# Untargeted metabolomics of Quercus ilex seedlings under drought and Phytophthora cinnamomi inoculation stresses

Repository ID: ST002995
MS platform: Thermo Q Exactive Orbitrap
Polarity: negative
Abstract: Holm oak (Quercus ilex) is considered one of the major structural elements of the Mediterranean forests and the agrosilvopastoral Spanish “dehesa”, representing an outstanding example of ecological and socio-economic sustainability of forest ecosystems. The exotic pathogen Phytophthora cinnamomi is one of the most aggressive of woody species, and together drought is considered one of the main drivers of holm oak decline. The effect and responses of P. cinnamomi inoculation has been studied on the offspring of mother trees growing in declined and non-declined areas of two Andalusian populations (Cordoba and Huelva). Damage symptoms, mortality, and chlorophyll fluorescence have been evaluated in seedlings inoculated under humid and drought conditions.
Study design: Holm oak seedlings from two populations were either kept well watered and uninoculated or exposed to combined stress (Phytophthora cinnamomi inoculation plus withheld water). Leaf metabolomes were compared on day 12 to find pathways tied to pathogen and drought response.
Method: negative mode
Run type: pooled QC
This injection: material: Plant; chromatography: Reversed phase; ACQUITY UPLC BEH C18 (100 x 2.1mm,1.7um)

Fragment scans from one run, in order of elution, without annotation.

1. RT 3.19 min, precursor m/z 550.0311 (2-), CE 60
78.9593 222
91.4624 218
95.0140 565
95.9942 169
123.0089 603
125.0249 410
145.0299 530
157.0291 226
158.3276 214
169.0142 338
211.0390 246
217.0156 277
229.0140 296
234.7816 197
245.0085 317
249.0406 282
257.0100 336
274.0120 351
275.0207 827
276.6361 223
301.0000 999
302.0034 331
450.0579 220
545.5652 248
652.8295 295

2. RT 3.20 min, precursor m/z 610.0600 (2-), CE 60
95.0138 170
109.0296 366
123.0090 256
124.0167 200
125.0246 818
137.0245 541
139.0403 211
145.0298 194
147.0451 131
151.0403 123
161.0246 221
165.0193 140
167.0350 266
173.0252 141
179.0346 181
201.0199 184
203.0359 172
219.0671 160
229.0141 227
249.0407 256
257.0090 142
273.0043 168
275.0207 533
299.9920 164
300.9993 999
305.0674 403
467.0247 392
493.0064 282

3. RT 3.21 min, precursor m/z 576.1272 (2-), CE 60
91.4623 56
109.0298 223
122.0374 94
123.0453 266
125.0245 999
133.0299 148
137.0247 56
151.0407 313
161.0247 267
161.0610 57
162.0319 66
165.0195 60
165.8644 58
175.0398 117
187.0400 61
203.0725 81
225.3342 58
242.9176 54
243.0292 150
245.0807 88
289.0719 348
407.0772 134
521.7939 68
561.2999 67
623.1942 63
772.4816 69
984.7427 73
1049.7036 75

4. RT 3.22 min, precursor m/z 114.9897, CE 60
68.9958 999
69.9990 32
71.0141 40
78.9591 33
97.9314 181

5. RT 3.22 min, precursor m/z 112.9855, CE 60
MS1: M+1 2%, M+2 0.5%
68.9958 999

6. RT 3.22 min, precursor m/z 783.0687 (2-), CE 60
145.0296 70
163.0399 37
173.0245 67
175.0401 33
185.0249 55
200.0118 33
201.0196 93
203.0356 61
229.0145 153
231.0301 43
245.0095 34
249.0406 63
257.0099 108
258.0178 46
275.0201 379
283.9965 54
299.9915 78
300.9993 999
302.0035 85
481.0634 36
783.0707 104

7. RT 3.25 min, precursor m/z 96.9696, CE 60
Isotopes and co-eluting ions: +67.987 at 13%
78.9591 999
96.9698 89

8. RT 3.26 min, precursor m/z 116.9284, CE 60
99.9259 900
116.9287 999

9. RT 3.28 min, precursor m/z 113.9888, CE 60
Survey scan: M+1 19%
68.9959 999
69.9992 933
113.9891 54

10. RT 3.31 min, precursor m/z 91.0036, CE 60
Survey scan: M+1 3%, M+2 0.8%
51.7238 857
67.1715 851
72.9068 953
73.3666 927
77.5292 858
81.8461 999

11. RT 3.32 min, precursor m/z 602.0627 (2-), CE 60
109.0296 317
123.0089 117
123.0453 281
125.0245 265
137.0246 275
145.0298 217
151.0402 183
159.0450 112
163.0405 119
173.0245 177
175.0392 113
189.0202 107
201.0197 181
203.0358 179
229.0146 220
231.0296 144
245.0088 118
245.0821 212
249.0400 253
257.0103 175
273.0041 116
275.0200 627
289.0722 507
299.9913 187
300.9992 999
314.0065 154
467.0262 482
493.0056 360

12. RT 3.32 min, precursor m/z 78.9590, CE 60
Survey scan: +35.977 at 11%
62.9642 8
78.9592 999

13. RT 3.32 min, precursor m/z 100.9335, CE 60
55.0186 15
59.0139 24
73.0295 65
83.9309 162
100.9337 999

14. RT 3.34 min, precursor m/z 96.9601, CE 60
78.9591 999
96.9602 33

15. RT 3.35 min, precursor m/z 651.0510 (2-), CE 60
109.0295 217
117.0350 169
123.0452 203
125.0248 191
137.0245 196
145.0299 221
147.0449 126
149.0252 138
150.0324 146
151.0401 180
159.0452 141
163.0401 170
173.0245 191
201.0201 164
217.0158 138
229.0145 250
245.0815 163
249.0404 302
257.0094 164
275.0192 551
289.0730 653
299.9923 150
300.9995 999
302.0006 136
457.0229 213
457.5224 184
467.0262 379
493.0077 275

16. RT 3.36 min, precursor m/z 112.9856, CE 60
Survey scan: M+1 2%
68.9959 999

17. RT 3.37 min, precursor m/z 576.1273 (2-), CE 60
83.0141 66
93.0346 54
97.0296 66
109.0297 212
121.0296 49
122.0373 59
123.0453 305
125.0246 999
126.0281 72
133.0297 153
137.0245 120
149.0249 64
151.0404 387
161.0248 278
163.0038 46
163.0403 46
164.0119 78
165.0197 75
175.0404 144
177.0199 84
217.0512 53
243.0295 150
245.0457 64
245.0823 72
255.0311 49
287.0569 102
289.0721 362
407.0768 127

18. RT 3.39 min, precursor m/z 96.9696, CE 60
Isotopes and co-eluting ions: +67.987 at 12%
78.9591 999
96.9697 94

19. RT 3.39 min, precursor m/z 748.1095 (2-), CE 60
109.0297 51
117.0344 43
123.0090 37
123.0452 51
125.0244 80
137.0245 69
145.0296 66
151.0404 32
159.0456 37
161.0247 47
163.0404 43
169.0145 35
173.0248 48
185.0256 47
189.0195 31
201.0200 59
203.0354 61
229.0139 83
231.0304 73
245.0094 50
249.0408 275
257.0096 52
275.0204 196
283.9953 50
289.0723 69
299.9921 73
300.9992 999
302.0023 123

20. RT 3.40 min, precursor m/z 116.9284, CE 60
71.0503 230
73.0295 28
99.9260 895
116.9287 999

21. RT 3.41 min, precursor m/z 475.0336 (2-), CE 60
91.4581 200
91.4643 134
95.0138 391
117.0348 111
123.0087 482
124.0168 95
125.0246 438
133.0294 84
145.0297 212
147.0448 94
161.0245 181
163.0397 86
169.0152 125
173.0243 170
174.0325 87
175.0407 92
190.0270 86
201.0197 175
203.0355 121
229.0139 350
245.0087 111
249.0410 90
275.0208 451
299.9911 87
300.9990 999
382.0255 146
391.0303 248
391.5341 99

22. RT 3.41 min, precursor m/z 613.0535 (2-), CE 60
109.0297 191
117.0346 91
123.0455 135
125.0247 129
136.3693 106
137.0248 302
144.0222 156
145.0297 174
149.0242 133
151.0403 104
161.0252 210
163.0406 117
183.5326 99
229.0151 181
231.0289 126
245.0089 120
249.0394 164
251.0349 109
257.0091 134
273.0073 123
275.0197 485
289.0716 153
299.9917 258
300.9993 999
322.9814 317
323.9880 144
440.9840 152
730.6049 114

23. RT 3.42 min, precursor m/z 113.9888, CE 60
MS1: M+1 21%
68.9959 999
69.9992 951
113.9891 41

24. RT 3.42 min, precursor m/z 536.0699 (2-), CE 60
91.4632 39
109.0296 45
117.0348 35
123.0090 33
123.0454 34
125.0251 35
133.0298 39
137.0246 54
145.0300 78
151.0400 57
159.0455 38
163.0405 36
173.0246 37
185.0241 32
201.0205 51
203.0356 56
229.0151 88
231.0297 67
245.0081 32
249.0406 121
257.0120 38
275.0195 156
283.9972 53
287.3730 33
289.0726 37
299.9917 45
300.9992 999
302.0023 101

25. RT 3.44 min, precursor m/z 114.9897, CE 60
68.9959 999
69.9990 33
97.9315 157

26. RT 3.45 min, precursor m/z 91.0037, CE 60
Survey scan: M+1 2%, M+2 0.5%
52.5749 938
56.6998 718
67.2536 871
73.3727 984
86.0679 999

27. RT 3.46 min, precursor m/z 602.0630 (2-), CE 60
109.0296 332
123.0453 369
125.0246 283
137.0245 309
145.0297 257
151.0402 221
159.0454 139
161.0246 127
173.0245 174
201.0197 182
203.0354 155
203.0714 126
229.0143 245
231.0296 152
245.0093 139
245.0823 215
249.0399 255
257.0096 178
273.0043 121
275.0197 608
289.0723 520
299.9911 201
300.9991 999
302.0027 157
314.0072 148
467.0263 448
468.0306 116
493.0062 373

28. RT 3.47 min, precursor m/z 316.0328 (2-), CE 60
59.0138 100
62.2223 71
64.5783 72
78.0114 107
78.9591 92
79.7051 71
80.8533 74
87.0082 80
95.0140 308
104.6691 77
107.0139 221
123.0088 472
124.0168 999
125.0247 866
137.0246 104
166.9993 148
168.0062 109
169.0147 626
203.9707 85
211.0266 86
229.0133 172
263.1654 95
266.1276 84
275.0207 132
300.9995 547
302.0042 118
311.5840 84
316.0336 297

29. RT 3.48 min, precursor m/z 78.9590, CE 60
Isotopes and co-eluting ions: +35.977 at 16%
62.9642 9
78.9592 999

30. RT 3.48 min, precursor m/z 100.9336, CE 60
59.0138 38
73.0295 54
83.9310 149
100.9337 999

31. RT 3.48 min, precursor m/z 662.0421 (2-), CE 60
109.0297 139
123.0453 132
125.0243 122
137.0248 347
145.0297 149
151.0409 95
159.0446 81
161.0250 136
163.0410 101
173.0245 86
185.0251 101
203.0360 97
229.0152 151
231.0310 85
245.0090 106
245.0838 83
249.0401 106
257.0103 150
258.0155 87
274.0117 114
275.0196 430
283.9955 79
289.0718 268
299.9915 195
300.9992 999
302.0032 132
322.9814 211
569.0615 93

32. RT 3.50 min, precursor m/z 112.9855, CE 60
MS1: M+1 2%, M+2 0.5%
68.9958 999

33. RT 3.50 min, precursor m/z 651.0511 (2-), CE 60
109.0296 248
123.0455 272
125.0247 259
137.0245 297
145.0297 226
150.0329 128
151.0403 195
161.0249 119
173.0250 147
201.0199 135
203.0356 147
229.0140 218
231.0303 118
245.0088 134
245.0820 187
249.0405 299
257.0100 175
273.0043 149
275.0201 623
289.0726 598
299.9914 221
300.9993 999
302.0029 125
314.0067 133
457.0244 369
457.5251 211
467.0269 484
493.0058 404

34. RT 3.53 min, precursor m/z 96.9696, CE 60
78.9591 999
96.9697 92

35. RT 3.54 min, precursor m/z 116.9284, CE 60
73.0296 40
99.9259 909
116.9287 999

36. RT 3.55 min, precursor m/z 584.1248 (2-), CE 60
81.0346 55
83.0137 54
91.4572 98
91.4637 175
93.0346 80
95.0505 66
109.0295 139
121.0296 91
122.0375 56
123.0092 57
123.0451 213
125.0245 999
126.0281 54
133.0296 72
137.0244 127
149.0240 82
151.0404 224
161.0250 204
164.0122 63
167.0351 135
175.0406 106
177.0194 318
217.0506 66
243.0297 214
283.0249 54
287.0565 133
289.0733 243
407.0777 119

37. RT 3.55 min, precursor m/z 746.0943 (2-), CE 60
109.0298 240
123.0453 142
125.0245 999
126.0283 104
133.0296 111
137.0245 275
151.0406 155
161.0250 301
173.0251 122
175.0404 163
177.0199 253
203.0344 138
205.0504 101
211.0407 104
229.0154 108
245.0455 192
249.0406 270
255.0304 151
275.0190 254
289.0719 592
290.0740 122
299.9912 117
300.9993 739
314.0081 116
407.0768 414
457.0256 102
467.0242 253
493.0053 263

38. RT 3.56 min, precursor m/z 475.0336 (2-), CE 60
91.4607 441
95.0138 479
117.0347 142
123.0090 396
124.0174 194
125.0244 497
145.0296 173
161.0250 116
163.0406 153
167.3481 96
169.0142 277
173.0250 189
185.0252 164
201.0201 143
203.0357 147
229.0147 345
245.0093 148
257.0099 107
275.0195 502
300.9990 999
362.0277 124
382.0234 102
391.0322 319
625.2446 96
647.2978 97
654.7986 113
832.5594 115
949.1533 98

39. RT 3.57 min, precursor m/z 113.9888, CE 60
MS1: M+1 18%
68.9959 999
69.9992 915
113.9891 46

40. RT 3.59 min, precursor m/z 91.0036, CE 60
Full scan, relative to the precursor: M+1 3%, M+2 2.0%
54.4705 999
67.7954 971
68.0128 981

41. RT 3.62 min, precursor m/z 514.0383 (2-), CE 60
95.0139 296
123.0092 382
124.0165 205
125.0242 559
133.0297 277
145.0298 342
147.0455 200
149.0249 190
159.0452 153
161.0249 231
163.0402 239
173.0246 214
175.0399 324
177.0200 253
190.0278 156
191.0356 320
201.0202 314
203.0349 348
229.0145 295
231.0288 339
245.0077 154
247.0244 191
248.0325 460
249.0402 999
257.0107 165
275.0200 499
300.9995 546
998.0947 147

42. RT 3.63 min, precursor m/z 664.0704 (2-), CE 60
92.1326 136
95.0139 216
109.0298 250
123.0091 278
123.0454 185
125.0246 459
137.0244 261
145.0300 236
146.6167 162
149.0258 180
150.0334 177
151.0403 356
161.0241 210
173.0256 174
183.2136 166
189.0193 160
203.0349 160
231.0290 200
249.0408 453
270.9892 168
275.0207 534
289.0723 370
301.0001 999
467.0262 285
493.0077 235
503.0854 189

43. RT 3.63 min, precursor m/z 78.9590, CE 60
62.9641 7
78.9592 999

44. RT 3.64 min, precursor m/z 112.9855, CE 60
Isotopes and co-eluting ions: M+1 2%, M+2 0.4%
68.9958 999

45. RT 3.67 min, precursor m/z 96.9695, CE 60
78.9591 999
96.9697 90

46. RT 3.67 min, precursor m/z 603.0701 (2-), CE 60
109.0296 399
123.0088 176
123.0455 350
124.0166 177
125.0246 837
137.0244 357
145.0301 325
151.0405 192
159.0456 328
169.0148 453
175.0405 228
187.0403 182
201.0197 260
203.0354 307
229.0153 306
231.0297 270
245.0823 263
249.0396 777
257.0091 212
258.0161 229
275.0201 826
289.0724 593
299.0198 304
299.9915 260
300.9993 999
315.0151 256
343.0088 454
349.0351 199

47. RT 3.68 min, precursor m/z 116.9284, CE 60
73.0296 30
99.9259 901
116.9286 999

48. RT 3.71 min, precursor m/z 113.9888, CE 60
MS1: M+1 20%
68.9959 999
69.9992 950
113.9891 46

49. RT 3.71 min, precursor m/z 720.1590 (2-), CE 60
109.0296 157
123.0453 162
125.0245 999
126.0278 53
133.0301 118
137.0243 158
149.0245 62
151.0403 206
159.0454 70
161.0246 397
163.0038 86
164.0119 82
165.0195 72
175.0401 145
177.0193 102
199.0411 71
203.0713 48
217.0512 63
243.0296 240
245.0452 82
245.0822 77
255.0306 77
261.0408 53
269.0454 50
287.0563 141
289.0724 320
405.0595 47
407.0782 149

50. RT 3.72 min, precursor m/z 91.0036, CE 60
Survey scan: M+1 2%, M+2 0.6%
51.0176 904
51.3201 999
59.5679 824
60.5202 872
83.4220 975

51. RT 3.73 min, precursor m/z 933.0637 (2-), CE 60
145.0296 79
161.0248 34
163.0404 35
173.0245 62
185.0250 55
189.0195 33
200.0118 40
201.0193 83
217.0142 31
229.0143 110
245.0095 60
257.0099 62
270.9895 35
273.0040 41
274.0116 51
275.0201 125
283.9964 68
298.9840 49
299.9916 117
300.9993 999
302.0026 135
425.0149 95
450.9918 68
